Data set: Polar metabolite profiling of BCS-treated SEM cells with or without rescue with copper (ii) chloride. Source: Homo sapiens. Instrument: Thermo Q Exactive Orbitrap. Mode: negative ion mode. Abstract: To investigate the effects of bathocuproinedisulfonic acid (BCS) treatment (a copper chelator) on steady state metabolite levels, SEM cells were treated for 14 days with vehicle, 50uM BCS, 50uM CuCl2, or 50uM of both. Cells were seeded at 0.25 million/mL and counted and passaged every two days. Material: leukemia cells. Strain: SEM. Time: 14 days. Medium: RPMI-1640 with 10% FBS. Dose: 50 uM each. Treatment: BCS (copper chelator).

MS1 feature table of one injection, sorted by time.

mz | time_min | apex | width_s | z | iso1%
311.041 | 9.94 | 1.1e5 | 4 | - | -
386.979 | 9.96 | 1.6e5 | 9 | - | -
219.051 | 9.97 | 6.4e5 | 13 | - | -
678.077 | 9.97 | 4.1e5 | 9 | 1 | 23
192.988 | 9.97 | 3.8e5 | 12 | - | -
371.019 | 9.97 | 3.5e5 | 11 | - | -
858.141 | 9.97 | 3.4e5 | 12 | 1 | 46
125.024 | 9.97 | 2.8e5 | 18 | - | -
252.526 | 9.97 | 2.8e5 | 8 | - | -
286.050 | 9.97 | 2.4e5 | 7 | - | -
203.056 | 9.97 | 2.4e5 | 13 | - | -
197.057 | 9.97 | 2.3e5 | 12 | - | -
175.018 | 9.97 | 2.2e5 | 10 | - | -
260.071 | 9.97 | 2.1e5 | 9 | - | -
212.963 | 9.97 | 1.4e5 | 9 | - | -
198.985 | 9.97 | 1.4e5 | 6 | - | -
564.989 | 9.97 | 1.1e5 | 6 | - | -
152.996 | 9.97 | 1.1e5 | 7 | - | -
404.990 | 9.99 | 1.4e5 | 12 | - | -
503.345 | 9.99 | 1.1e5 | 9 | - | -
473.081 | 9.99 | 1.1e6 | 14 | 1 | 20
697.055 | 9.99 | 3.5e5 | 12 | - | -
489.075 | 9.99 | 3.3e5 | 12 | 1 | 23
221.030 | 9.99 | 3.1e5 | 8 | - | -
558.067 | 9.99 | 1.3e5 | 9 | - | -
389.030 | 9.99 | 1.3e5 | 9 | - | -
274.980 | 9.99 | 1.2e5 | 4 | - | -
541.010 | 9.99 | 1.2e5 | 15 | - | -
370.023 | 9.99 | 1.1e5 | 10 | - | -
307.213 | 9.99 | 1.1e5 | 4 | - | -
684.062 | 9.99 | 1.1e5 | 7 | - | -
382.048 | 10.01 | 3.0e5 | 11 | - | -
448.997 | 10.01 | 1.1e5 | 18 | - | -
261.073 | 10.02 | 1.6e5 | 14 | - | -
138.986 | 10.02 | 1.4e5 | 72 | - | -
365.002 | 10.02 | 1.3e5 | 10 | - | -
446.033 | 10.02 | 1.2e5 | 12 | - | -
319.040 | 10.02 | 1.2e5 | 7 | - | -
99.009 | 10.04 | 1.6e6 | 12 | - | -
428.057 | 10.04 | 1.0e6 | 17 | - | -
390.037 | 10.04 | 9.4e5 | 21 | - | -
441.070 | 10.04 | 2.0e5 | 17 | - | -
110.991 | 10.04 | 1.6e5 | 22 | - | -
546.099 | 10.04 | 1.6e5 | 18 | - | -
259.009 | 10.04 | 1.5e5 | 12 | - | -
323.015 | 10.04 | 1.4e5 | 9 | - | -
143.035 | 10.04 | 1.3e5 | 9 | - | -
463.053 | 10.04 | 1.2e5 | 9 | - | -
303.045 | 10.04 | 1.1e5 | 19 | - | -
384.050 | 10.07 | 7.5e5 | 16 | - | -
383.064 | 10.07 | 6.5e5 | 20 | - | -
425.003 | 10.07 | 3.3e5 | 19 | - | -
421.073 | 10.07 | 2.3e5 | 13 | - | -
385.016 | 10.07 | 1.8e5 | 10 | - | -
364.070 | 10.07 | 1.3e5 | 6 | - | -
225.041 | 10.07 | 1.3e5 | 9 | - | -
717.067 | 10.07 | 1.2e5 | 6 | - | -
88.040 | 10.07 | 1.2e5 | 7 | - | -
123.902 | 10.07 | 1.1e5 | 39 | - | -
231.015 | 10.07 | 1.0e5 | 28 | - | -
83.014 | 10.09 | 5.3e5 | 24 | - | -
429.059 | 10.09 | 4.0e5 | 12 | - | -
213.186 | 10.09 | 1.9e5 | 164 | - | -
129.014 | 10.09 | 1.6e5 | 18 | - | -
382.068 | 10.09 | 1.6e5 | 27 | - | -
146.025 | 10.09 | 1.4e5 | 61 | - | -
487.099 | 10.09 | 1.3e5 | 10 | - | -
426.057 | 10.11 | 1.8e6 | 17 | - | -
410.047 | 10.11 | 1.4e6 | 18 | 1 | 26
443.013 | 10.11 | 3.2e5 | 15 | - | -
395.021 | 10.11 | 1.1e5 | 64 | - | -
164.056 | 10.12 | 1.8e6 | 21 | - | -
245.030 | 10.12 | 1.1e6 | 12 | 1 | 12
441.049 | 10.12 | 4.1e5 | 12 | - | -
147.024 | 10.12 | 2.9e5 | 16 | - | -
217.016 | 10.12 | 2.8e5 | 21 | - | -
385.052 | 10.12 | 1.8e5 | 14 | - | -
584.125 | 10.12 | 1.8e5 | 13 | 1 | 28
129.015 | 10.12 | 1.6e5 | 6 | - | -
566.114 | 10.12 | 1.5e5 | 13 | - | -
92.022 | 10.12 | 1.4e5 | 65 | - | -
170.028 | 10.12 | 1.3e5 | 78 | - | -
364.057 | 10.14 | 9.7e5 | 9 | - | -
133.014 | 10.14 | 4.5e5 | 13 | - | -
425.038 | 10.14 | 3.6e5 | 28 | - | -
130.999 | 10.14 | 3.0e5 | 19 | - | -
382.080 | 10.14 | 2.0e5 | 21 | - | -
424.042 | 10.14 | 1.7e5 | 15 | - | -
275.058 | 10.14 | 1.6e5 | 8 | - | -
423.059 | 10.14 | 1.5e5 | 15 | - | -
362.042 | 10.14 | 1.4e5 | 13 | - | -
381.014 | 10.14 | 1.2e5 | 9 | - | -
406.032 | 10.14 | 1.2e5 | 26 | - | -
251.004 | 10.14 | 1.1e5 | 12 | - | -
423.079 | 10.14 | 1.0e5 | 9 | - | -
335.042 | 10.16 | 2.9e5 | 18 | - | -
319.048 | 10.16 | 1.3e5 | 12 | - | -
85.029 | 10.16 | 1.7e6 | 21 | - | -
303.053 | 10.16 | 9.1e5 | 7 | - | -
346.046 | 10.16 | 7.2e5 | 9 | - | -
78.959 | 10.16 | 2.6e5 | 6 | - | -
343.030 | 10.16 | 2.0e5 | 15 | 1 | 26
112.012 | 10.16 | 2.0e5 | 13 | - | -
321.064 | 10.16 | 1.9e5 | 11 | - | -
281.028 | 10.16 | 1.9e5 | 15 | - | -
361.039 | 10.16 | 1.9e5 | 15 | - | -
396.970 | 10.16 | 1.8e5 | 6 | - | -
395.028 | 10.16 | 1.5e5 | 25 | - | -
377.017 | 10.16 | 1.3e5 | 19 | - | -
212.002 | 10.16 | 1.2e5 | 33 | - | -
461.024 | 10.16 | 1.2e5 | 13 | - | -
487.021 | 10.16 | 1.1e5 | 18 | - | -
102.028 | 10.16 | 1.1e5 | 7 | - | -
520.990 | 10.16 | 1.0e5 | 12 | - | -
602.136 | 10.16 | 1.0e5 | 9 | - | -
405.029 | 10.18 | 2.6e5 | 16 | - | -
302.057 | 10.18 | 2.6e5 | 6 | - | -
73.029 | 10.19 | 9.9e5 | 13 | - | -
71.014 | 10.19 | 4.1e5 | 12 | - | -
152.981 | 10.19 | 4.1e5 | 27 | - | -
173.026 | 10.19 | 2.9e5 | 10 | - | -
346.056 | 10.19 | 2.4e5 | 12 | - | -
139.004 | 10.19 | 2.2e5 | 18 | - | -
435.058 | 10.19 | 2.1e5 | 9 | - | -
389.057 | 10.19 | 2.0e5 | 13 | - | -
323.029 | 10.19 | 1.9e5 | 10 | - | -
103.040 | 10.19 | 1.7e5 | 15 | - | -
640.033 | 10.19 | 1.5e5 | 13 | - | -
293.997 | 10.19 | 1.2e5 | 11 | - | -
505.030 | 10.19 | 1.1e5 | 12 | - | -
341.032 | 10.19 | 1.1e5 | 6 | - | -
169.012 | 10.19 | 1.0e5 | 6 | - | -
423.039 | 10.21 | 4.8e5 | 15 | - | -
466.002 | 10.21 | 1.7e5 | 15 | - | -
417.049 | 10.21 | 1.5e5 | 14 | - | -
397.043 | 10.21 | 7.0e5 | 13 | 1 | 13
361.018 | 10.21 | 3.7e5 | 9 | 1 | 14
302.534 | 10.21 | 3.2e5 | 11 | - | -
179.020 | 10.21 | 2.7e5 | 16 | - | -
124.023 | 10.21 | 1.5e5 | 92 | - | -
116.983 | 10.21 | 1.5e5 | 15 | - | -
166.015 | 10.21 | 1.3e5 | 15 | - | -
273.038 | 10.21 | 1.2e5 | 11 | - | -
379.032 | 10.23 | 5.2e5 | 13 | - | -
258.038 | 10.23 | 3.2e5 | 9 | - | -
448.005 | 10.23 | 1.2e5 | 18 | - | -
239.020 | 10.23 | 1.2e5 | 12 | - | -
113.024 | 10.24 | 6.7e5 | 15 | - | -
403.033 | 10.24 | 2.7e5 | 12 | - | -
195.030 | 10.24 | 2.4e5 | 13 | - | -
385.022 | 10.24 | 1.9e5 | 10 | - | -
168.991 | 10.24 | 1.8e5 | 10 | - | -
396.047 | 10.24 | 1.7e5 | 12 | - | -
279.036 | 10.24 | 1.6e5 | 10 | - | -
378.036 | 10.24 | 1.5e5 | 12 | - | -
409.063 | 10.24 | 1.5e5 | 12 | - | -
380.053 | 10.24 | 1.3e5 | 15 | - | -
93.001 | 10.24 | 1.0e5 | 9 | - | -
189.004 | 10.24 | 1.0e5 | 6 | - | -
371.047 | 10.26 | 2.3e5 | 23 | - | -
253.050 | 10.26 | 1.8e5 | 8 | - | -
197.009 | 10.26 | 1.7e5 | 25 | - | -
146.983 | 10.26 | 1.1e5 | 7 | - | -
613.143 | 10.29 | 5.4e5 | 9 | 1 | 32
157.014 | 10.29 | 4.9e5 | 14 | - | -
294.994 | 10.29 | 3.1e5 | 22 | - | -
381.543 | 10.29 | 1.4e5 | 12 | 1 | 16
313.004 | 10.29 | 1.4e5 | 28 | - | -
135.971 | 10.29 | 1.4e5 | 109 | - | -
127.076 | 10.29 | 1.2e5 | 42 | - | -
135.045 | 10.29 | 1.1e5 | 21 | - | -
173.009 | 10.31 | 6.6e5 | 16 | - | -
341.073 | 10.31 | 4.0e5 | 37 | - | -
232.925 | 10.31 | 1.7e5 | 4 | - | -
249.025 | 10.31 | 1.6e5 | 15 | - | -
155.035 | 10.31 | 1.4e5 | 35 | - | -
481.039 | 10.34 | 2.8e5 | 11 | 1 | 22
372.971 | 10.34 | 2.6e5 | 19 | - | -
390.982 | 10.34 | 2.5e5 | 29 | 1 | 22
173.046 | 10.34 | 1.5e5 | 35 | - | -
453.090 | 10.34 | 1.3e5 | 40 | - | -
456.009 | 10.34 | 1.3e5 | 11 | - | -
459.980 | 10.36 | 1.1e5 | 11 | - | -
231.051 | 10.36 | 9.1e5 | 11 | 1 | 10
367.089 | 10.36 | 2.9e5 | 18 | 1 | 16
207.051 | 10.36 | 2.0e5 | 15 | - | -
189.041 | 10.36 | 1.3e5 | 20 | - | -
311.062 | 10.36 | 1.3e5 | 27 | - | -
454.572 | 10.36 | 1.1e5 | 9 | - | -
118.041 | 10.36 | 1.1e5 | 36 | - | -
247.031 | 10.38 | 2.4e5 | 12 | - | -
200.974 | 10.39 | 8.5e5 | 14 | - | -
267.953 | 10.39 | 3.0e5 | 12 | 1 | 5
492.950 | 10.39 | 1.5e5 | 8 | 1 | 22
122.482 | 10.39 | 1.5e5 | 9 | - | -
232.964 | 10.39 | 1.4e5 | 11 | - | -
232.046 | 10.39 | 1.1e5 | 12 | - | -
166.996 | 10.39 | 1.0e5 | 9 | - | -
401.073 | 10.39 | 1.0e5 | 25 | - | -
453.993 | 10.41 | 3.0e5 | 9 | 1 | 22
